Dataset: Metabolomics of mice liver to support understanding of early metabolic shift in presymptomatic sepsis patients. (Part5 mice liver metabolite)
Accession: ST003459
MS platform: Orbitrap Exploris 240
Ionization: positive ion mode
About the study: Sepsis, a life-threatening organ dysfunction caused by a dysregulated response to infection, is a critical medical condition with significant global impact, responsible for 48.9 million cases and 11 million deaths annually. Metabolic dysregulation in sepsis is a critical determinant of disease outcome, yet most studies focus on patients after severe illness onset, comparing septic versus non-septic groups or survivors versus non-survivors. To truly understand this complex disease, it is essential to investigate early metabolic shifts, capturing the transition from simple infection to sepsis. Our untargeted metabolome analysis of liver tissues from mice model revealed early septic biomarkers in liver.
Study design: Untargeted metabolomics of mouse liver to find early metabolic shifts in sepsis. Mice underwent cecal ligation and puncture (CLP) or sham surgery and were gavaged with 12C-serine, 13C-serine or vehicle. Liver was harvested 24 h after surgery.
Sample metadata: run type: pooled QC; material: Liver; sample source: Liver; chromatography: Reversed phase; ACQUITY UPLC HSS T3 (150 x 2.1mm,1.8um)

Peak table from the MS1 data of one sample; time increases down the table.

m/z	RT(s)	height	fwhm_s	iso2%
242.666	356	4.7e5	3	-
159.102	356	3.1e5	3	-
499.252	356	3.0e5	3	-
113.060	356	2.7e5	154	-
487.782	356	2.6e5	3	-
276.180	356	2.2e5	3	-
258.170	356	1.9e5	3	-
370.214	356	1.8e5	3	-
360.213	356	1.7e5	3	-
548.968	356	1.7e5	3	-
85.065	356	1.7e5	3	-
345.145	356	1.6e5	3	-
462.934	356	1.6e5	3	-
279.137	356	1.6e5	4	-
509.955	356	1.5e5	3	-
264.188	356	1.3e5	3	-
344.211	357	9.3e5	3	-
386.213	357	2.6e5	3	-
393.225	357	2.4e5	3	-
497.234	357	2.4e5	3	-
475.251	357	2.2e5	3	-
327.182	357	2.0e5	3	-
288.192	357	1.4e6	3	-
310.174	357	5.4e5	3	-
645.876	357	5.1e5	3	-
313.122	357	4.9e5	3	-
199.144	357	4.2e5	3	-
253.152	357	4.1e5	3	-
405.733	357	3.2e5	3	-
344.228	357	2.7e5	3	-
554.330	357	2.4e5	3	-
430.920	357	2.3e5	3	-
389.206	357	1.9e5	3	-
480.785	357	1.6e5	3	-
755.078	357	1.3e5	3	-
566.560	357	1.2e5	3	-
350.217	358	7.1e5	3	-
361.198	358	6.3e5	3	-
524.822	358	6.0e5	3	-
250.093	358	5.4e5	3	-
